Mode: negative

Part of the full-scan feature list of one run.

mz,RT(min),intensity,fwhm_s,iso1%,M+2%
431.180,4.70,6.1e0,5,-,-
978.322,4.70,5.1e0,5,-,-
510.189,4.71,1.2e1,5,-,-
753.247,4.71,1.1e1,5,-,-
803.251,4.72,8.1e0,7,-,-
101.024,4.73,1.3e1,4,-,-
173.870,4.73,9.1e0,6,-,-
134.985,4.73,8.1e0,5,-,-
837.249,4.73,7.3e0,5,-,-
469.768,4.73,5.1e0,5,-,-
161.045,4.74,2.9e1,4,-,-
206.974,4.74,1.2e1,3,-,-
816.216,4.74,1.0e1,3,-,-
235.099,4.75,2.9e1,3,-,-
1074.405,4.75,6.1e0,3,-,-
103.922,4.76,1.3e1,8,-,-
207.012,4.78,2.4e1,5,-,-
535.180,4.79,1.7e1,4,-,-
100.938,4.79,1.3e1,4,-,-
579.181,4.79,7.1e0,2,-,-
101.944,4.80,7.1e0,8,-,-
387.167,4.81,3.5e1,4,-,-
225.111,4.81,3.0e1,4,-,-
754.231,4.81,2.7e1,3,-,-
390.120,4.82,3.1e1,4,-,-
102.949,4.82,2.5e1,9,-,-
179.058,4.82,1.7e1,5,-,-
772.164,4.82,1.0e1,4,-,-
542.012,4.82,9.1e0,3,-,-
604.048,4.83,3.1e1,4,-,-
585.195,4.83,2.9e1,8,-,-
206.972,4.83,1.5e1,3,-,-
134.991,4.83,1.1e1,4,-,-
763.292,4.83,5.3e0,3,-,-
913.351,4.85,1.8e1,4,66,-
118.994,4.85,6.1e0,4,-,-
159.891,4.85,5.1e0,6,-,-
218.863,4.86,8.2e0,3,-,-
506.140,4.89,2.9e1,2,-,-
511.179,4.89,2.3e1,4,-,-
117.929,4.89,7.1e0,6,-,-
355.071,4.90,3.4e1,3,-,-
226.073,4.90,2.9e1,3,-,-
481.991,4.90,2.8e1,4,-,-
1068.147,4.90,2.5e1,4,-,-
804.013,4.90,2.4e1,6,-,-
1058.187,4.90,2.3e1,4,-,-
693.135,4.90,1.5e1,3,-,-
1044.197,4.90,1.4e1,4,-,-
1156.064,4.90,1.2e1,3,-,-
750.064,4.90,3.6e1,4,-,-
222.687,4.90,3.2e1,3,-,-
1809.213,4.90,2.9e1,3,-,-
700.120,4.90,1.9e1,3,-,-
153.051,4.90,1.9e1,4,-,-
193.012,4.90,1.4e1,4,-,-
1136.064,4.90,1.0e1,5,-,-
151.042,4.91,3.3e1,4,-,-
1468.145,4.91,2.9e1,4,-,-
1464.151,4.91,2.6e1,4,-,-
778.078,4.91,2.4e1,4,-,-
1356.279,4.91,2.3e1,3,-,-
1097.111,4.91,2.1e1,4,-,-
152.045,4.91,2.0e1,6,-,-
806.029,4.91,2.0e1,2,-,-
802.053,4.91,1.9e1,5,-,-
115.923,4.91,1.8e1,6,-,-
358.138,4.91,1.5e1,2,-,-
433.114,4.92,2.8e1,5,-,-
1094.135,4.92,2.7e1,5,-,-
203.073,4.92,2.6e1,6,-,-
765.064,4.92,2.5e1,4,-,-
1111.091,4.92,1.8e1,5,-,-
777.061,4.93,2.6e1,5,-,-
153.055,4.93,1.7e1,6,-,-
1092.120,4.93,1.3e1,7,-,-
861.012,4.93,1.1e1,5,-,-
767.044,4.94,1.8e1,4,-,-
428.976,4.94,1.7e1,7,-,-
351.014,4.95,3.2e1,6,-,-
487.960,4.96,1.3e1,6,-,-
351.160,4.96,2.0e1,5,-,-
221.904,4.96,1.1e1,6,-,-
723.135,4.97,2.9e1,3,-,-
739.065,4.97,2.5e1,5,-,-
203.069,4.97,2.0e1,8,-,-
738.078,4.98,2.7e1,4,-,-
1128.066,4.98,2.6e1,3,-,-
402.123,4.98,1.9e1,5,-,-
943.339,4.98,1.5e1,5,-,-
409.030,4.98,1.5e1,3,-,-
193.047,4.98,1.5e1,4,-,-
433.101,4.98,1.4e1,4,-,-
765.039,4.98,1.3e1,3,-,-
814.936,4.98,9.1e0,4,-,-
231.932,4.99,3.3e1,5,-,-
349.005,4.99,2.8e1,4,29,-
1096.097,4.99,2.4e1,4,-,-
787.992,4.99,2.2e1,4,-,-
166.059,4.99,2.2e1,4,-,-
700.107,4.99,1.7e1,4,-,-
527.005,4.99,1.5e1,5,-,-
801.015,4.99,1.4e1,3,-,-
760.057,4.99,1.2e1,5,-,-
361.052,4.99,6.1e0,2,-,-
135.037,5.00,3.3e1,4,-,-
446.116,5.00,2.3e1,4,-,-
770.039,5.00,1.9e1,7,-,-
789.002,5.00,1.9e1,4,-,-
549.123,5.00,1.5e1,3,-,-
757.021,5.00,1.5e1,2,-,-
509.908,5.00,1.3e1,5,-,-
420.007,5.00,8.1e0,4,-,-
666.132,5.01,1.9e1,5,-,-
772.028,5.01,1.9e1,8,-,-
769.034,5.01,1.8e1,3,-,-
121.027,5.01,1.0e1,4,-,-
710.140,5.01,9.4e0,5,-,-
115.924,5.01,1.3e1,6,-,-
102.950,5.06,2.2e1,5,-,-
162.984,5.07,1.5e1,4,-,-
571.256,5.07,9.1e0,4,-,-
823.317,5.07,1.4e1,4,-,-
100.930,5.07,9.5e0,5,-,-
134.988,5.08,1.0e1,5,-,-
119.052,5.10,2.8e1,4,-,-
119.049,5.11,2.4e1,6,-,-
224.068,5.11,1.3e1,4,-,-
174.875,5.11,1.0e1,6,-,-
262.958,5.11,5.1e0,4,-,-
532.080,5.12,2.7e1,4,-,-
222.054,5.13,1.7e1,4,-,-
146.938,5.13,1.5e1,6,-,-
492.098,5.13,7.1e0,4,-,-
796.302,5.13,6.1e0,4,-,-
415.196,5.14,1.6e1,4,-,-
656.101,5.15,2.1e1,5,-,-
611.113,5.15,2.0e1,4,-,-
561.119,5.15,1.1e1,4,-,-
679.127,5.16,2.7e1,7,-,-
118.999,5.18,6.1e0,5,-,-
206.970,5.18,1.8e1,7,-,-
115.920,5.18,1.3e1,9,-,-
438.993,5.18,6.0e0,4,-,-
371.115,5.19,3.2e1,2,-,-
515.141,5.19,2.3e1,4,-,-
468.033,5.19,1.2e1,3,-,-
437.198,5.19,7.1e0,3,-,-
235.096,5.20,3.5e1,4,-,-
477.045,5.20,6.1e0,4,-,-
176.845,5.20,5.1e0,3,-,-
102.949,5.21,2.8e1,6,-,-
178.979,5.21,1.2e1,8,-,-
537.322,5.21,1.0e1,10,-,-
688.228,5.23,6.8e0,4,-,-
763.205,5.23,4.4e0,5,-,-
134.987,5.23,1.2e1,8,-,-
357.142,5.24,1.3e1,4,-,-
146.941,5.24,1.2e1,14,-,-
113.028,5.24,4.1e0,5,-,-
565.173,5.24,4.1e0,4,-,-
117.932,5.25,9.5e0,4,-,-
807.309,5.26,7.1e0,7,-,-
145.932,5.28,1.0e1,2,-,-
733.058,5.28,7.1e0,5,-,-
753.032,5.28,7.1e0,3,-,-
347.164,5.28,7.1e0,3,-,-
793.297,5.28,5.1e0,8,-,-
890.225,5.28,4.1e0,5,-,-
465.087,5.29,3.6e1,3,-,-
535.298,5.29,1.4e1,3,-,-
162.989,5.29,1.2e1,4,-,-
561.005,5.29,3.5e1,5,-,-
745.297,5.30,2.9e1,4,-,-
730.048,5.32,2.2e1,4,-,-
532.085,5.33,3.5e1,7,-,-
162.982,5.33,1.0e1,3,-,-
807.323,5.33,6.2e0,5,-,-
117.935,5.34,7.1e0,4,-,-
558.220,5.34,1.9e1,3,-,-
146.935,5.34,1.5e1,6,-,-
517.141,5.34,1.5e1,5,-,-
112.986,5.34,7.1e0,6,-,-
127.873,5.34,6.1e0,3,-,-
843.321,5.34,5.1e0,3,-,-
183.012,5.35,1.2e1,3,-,-
759.263,5.36,1.6e1,3,-,-
134.991,5.36,1.2e1,2,-,-
101.940,5.36,4.1e0,4,-,-
173.871,5.37,1.2e1,3,-,-
869.236,5.37,1.1e1,2,-,-
123.903,5.37,5.3e0,4,-,-
777.328,5.38,1.4e1,4,-,-
480.079,5.39,1.0e1,3,-,-
262.863,5.39,6.6e0,4,-,-
799.211,5.40,2.9e1,4,-,-
507.120,5.40,4.5e0,6,-,-
101.946,5.40,7.1e0,11,-,-
135.116,5.40,6.1e0,4,-,-
757.240,5.41,2.1e1,5,-,-
115.922,5.41,2.0e1,13,-,-
808.032,5.42,1.7e1,7,-,-
579.112,5.42,6.6e0,5,-,-
574.176,5.43,1.3e1,3,-,-
825.086,5.43,7.1e0,6,-,-
134.989,5.43,7.1e0,4,-,-
615.225,5.43,6.1e0,6,-,-
367.106,5.44,3.2e1,4,-,-
594.165,5.44,3.0e1,5,-,-
730.044,5.44,1.7e1,7,-,-
1237.293,5.45,2.5e1,4,-,-
726.079,5.45,2.2e1,4,-,-
695.117,5.45,2.1e1,4,-,-
215.032,5.45,1.4e1,3,-,-
843.008,5.45,6.1e0,5,-,-
762.010,5.45,2.1e1,4,-,-
577.157,5.46,1.2e1,3,-,-
614.142,5.46,1.0e1,3,-,-
681.361,5.48,1.6e1,4,-,-
532.093,5.48,1.4e1,5,-,-
649.144,5.50,4.1e0,3,-,-
385.147,5.51,1.8e1,3,-,-
681.375,5.51,1.4e1,6,-,-
115.921,5.51,1.4e1,3,-,-
103.918,5.52,1.3e1,8,-,-
758.242,5.52,1.1e1,3,-,-
480.079,5.52,4.1e0,5,-,-
125.099,5.54,8.1e0,6,-,-
117.920,5.54,8.1e0,3,-,-
869.265,5.56,4.1e0,4,-,-
127.870,5.56,4.1e0,3,-,-
757.243,5.57,2.7e1,4,-,-
162.981,5.57,1.4e1,12,-,-
134.986,5.57,1.0e1,3,-,-
187.849,5.57,3.0e0,4,-,-
115.924,5.58,1.8e1,4,-,-
144.925,5.58,6.1e0,6,-,-
588.250,5.58,3.2e0,4,-,-
133.012,5.59,1.4e1,8,-,-
145.932,5.59,1.3e1,4,-,-
173.870,5.59,1.0e1,5,-,-
117.930,5.59,7.9e0,3,-,-
867.318,5.60,3.0e0,5,-,-
223.055,5.62,1.6e1,6,-,-
427.101,5.62,1.3e1,5,-,-
218.872,5.62,9.2e0,6,-,-
206.971,5.62,1.7e1,9,-,-
851.327,5.62,7.3e0,4,-,-
523.357,5.63,1.9e1,6,-,-
146.940,5.65,1.4e1,4,-,-
621.327,5.65,1.0e1,5,-,-
611.143,5.65,5.1e0,3,-,-
102.950,5.66,2.6e1,12,-,-
387.167,5.66,1.9e1,5,-,-
206.976,5.68,1.9e1,7,-,-
103.922,5.68,1.5e1,9,-,-
576.144,5.68,3.0e0,5,-,-
181.129,5.69,1.3e1,4,-,-
118.995,5.69,1.0e1,7,-,-
799.214,5.70,4.1e0,4,-,-
173.874,5.71,1.4e1,6,-,-
579.169,5.71,5.1e0,3,-,-
521.331,5.72,2.3e1,7,-,-
115.923,5.72,2.1e1,6,-,-
776.303,5.72,2.0e1,4,-,-
587.157,5.73,3.1e1,4,-,-
577.152,5.73,1.8e1,4,-,-
546.093,5.73,1.8e1,5,-,-
146.944,5.73,1.4e1,5,-,-
178.976,5.73,1.3e1,4,-,-
690.080,5.73,3.0e1,4,-,-
726.065,5.73,1.7e1,5,-,-
664.252,5.73,5.1e0,3,-,-
492.109,5.74,3.5e1,5,-,-
692.087,5.74,2.7e1,5,-,-
808.281,5.74,1.9e1,4,-,-
224.062,5.74,1.2e1,2,-,-
606.138,5.74,1.1e1,2,-,-
693.097,5.75,3.2e1,5,-,-
554.104,5.75,1.7e1,5,47,-
810.330,5.75,5.1e0,4,-,-
734.092,5.76,2.6e1,3,-,-
699.065,5.76,7.1e0,3,-,-
584.152,5.76,6.1e0,4,-,-
807.304,5.77,3.7e1,3,-,-
690.099,5.77,2.1e1,5,-,-
117.929,5.77,1.5e1,14,-,-
709.092,5.77,8.1e0,5,-,-
809.035,5.77,6.1e0,3,-,-
178.979,5.78,1.2e1,2,-,-
162.895,5.78,4.1e0,2,-,-
160.903,5.79,4.1e0,4,-,-
190.928,5.80,8.6e0,6,-,-
145.930,5.81,1.4e1,11,-,-
901.262,5.82,4.1e0,4,-,-
570.258,5.83,3.0e0,5,-,-
757.243,5.84,1.0e1,4,-,-
565.147,5.84,3.0e0,5,-,-
174.881,5.84,1.0e1,10,-,-
730.043,5.85,1.2e1,7,-,-
172.869,5.85,7.4e0,5,-,-
101.939,5.85,6.2e0,6,-,-
145.934,5.86,1.5e1,3,-,-
179.109,5.86,7.1e0,6,-,-
134.984,5.87,1.2e1,3,-,-
114.935,5.87,6.4e0,6,-,-
206.973,5.88,1.6e1,5,-,-
523.347,5.89,1.2e1,6,-,-
262.853,5.89,1.2e1,3,-,-
577.154,5.89,9.1e0,6,-,-
178.981,5.92,9.8e0,8,-,-
127.873,5.92,8.1e0,4,-,-
125.873,5.92,7.1e0,6,-,-
162.984,5.93,1.2e1,12,-,-
190.922,5.93,7.1e0,6,-,-
262.857,5.94,9.1e0,4,-,-
466.201,5.94,7.5e0,3,-,-
134.991,5.94,9.1e0,5,-,-
133.012,5.94,8.1e0,5,-,-
677.126,5.96,3.0e1,5,37,-
959.287,5.96,2.4e1,3,-,-
115.918,5.96,2.1e1,4,-,-
183.012,5.96,1.4e1,8,-,-
555.042,5.97,1.1e1,3,-,-
101.935,5.97,7.1e0,7,-,-
593.172,5.98,2.2e1,9,-,-
183.019,5.98,1.4e1,8,-,-
100.932,5.98,1.4e1,14,-,-
496.089,5.99,3.3e1,5,-,-
152.896,5.99,2.1e1,5,-,-
532.035,6.00,3.6e1,3,-,-
556.057,6.00,3.1e1,4,-,-
534.035,6.00,2.4e1,5,-,-
691.944,6.00,2.3e1,4,-,-
975.216,6.00,1.9e1,5,-,-
955.225,6.00,1.5e1,3,-,-
533.025,6.00,8.1e0,5,-,-
529.025,6.00,3.4e1,5,-,-
969.231,6.00,2.4e1,3,-,-
545.034,6.00,1.6e1,6,-,-
549.035,6.00,1.4e1,4,-,-
103.922,6.00,1.4e1,8,-,-
593.014,6.00,1.3e1,5,-,-
1003.310,6.00,1.2e1,3,-,-
594.017,6.00,1.0e1,6,-,-
115.920,6.01,2.8e1,4,-,-
991.181,6.01,1.8e1,3,-,-
342.112,6.01,1.6e1,4,-,-
530.022,6.01,1.5e1,4,-,-
562.085,6.01,8.1e0,3,-,-
114.936,6.01,8.1e0,4,-,-
679.116,6.02,9.1e0,3,-,-
572.235,6.02,8.1e0,3,-,-
188.854,6.02,5.1e0,5,-,-
428.107,6.03,2.8e1,9,-,-
541.048,6.03,1.3e1,6,-,-
584.037,6.05,8.1e0,4,-,-
701.959,6.05,6.1e0,4,-,-
592.021,6.05,1.7e1,6,-,-
625.026,6.05,1.1e1,3,-,-
448.065,6.06,2.4e1,4,-,-
223.058,6.06,1.6e1,5,-,-
102.948,6.09,2.9e1,28,-,-
133.016,6.10,9.1e0,6,-,-
819.287,6.11,7.0e0,4,-,-
677.135,6.11,2.4e1,13,-,-
206.972,6.11,1.5e1,7,-,-
519.319,6.12,2.3e1,7,-,-
114.941,6.13,1.3e1,4,-,-
181.124,6.13,5.1e0,5,-,-
573.278,6.13,5.1e0,4,-,-
563.337,6.14,1.2e1,5,-,-
135.900,6.14,7.1e0,2,-,-
792.262,6.16,6.1e0,3,-,-
146.935,6.16,1.3e1,5,-,-
123.905,6.16,6.1e0,8,-,-
101.934,6.16,4.1e0,3,-,-
165.909,6.16,4.1e0,5,-,-
190.924,6.17,1.5e1,3,-,-
787.283,6.17,6.1e0,4,-,-
183.022,6.18,1.3e1,6,-,-
125.926,6.18,7.1e0,5,-,-
145.930,6.19,1.2e1,6,-,-
561.331,6.19,1.0e1,3,-,-
352.859,6.19,9.1e0,10,-,-
130.887,6.20,3.0e0,2,-,-
789.259,6.21,2.9e1,6,-,-
736.092,6.21,1.0e1,6,-,-
173.871,6.22,1.6e1,7,-,-
125.874,6.22,1.6e1,12,-,-
162.987,6.22,1.4e1,6,-,-
162.897,6.22,4.1e0,3,-,-
134.891,6.24,1.1e1,7,-,-
118.936,6.25,1.0e1,3,-,-
629.280,6.25,7.1e0,3,-,-
146.941,6.26,1.0e1,2,-,-
619.328,6.26,8.1e0,4,-,-
118.995,6.26,7.1e0,6,-,-
174.878,6.27,1.2e1,3,-,-
217.861,6.27,8.1e0,4,-,-
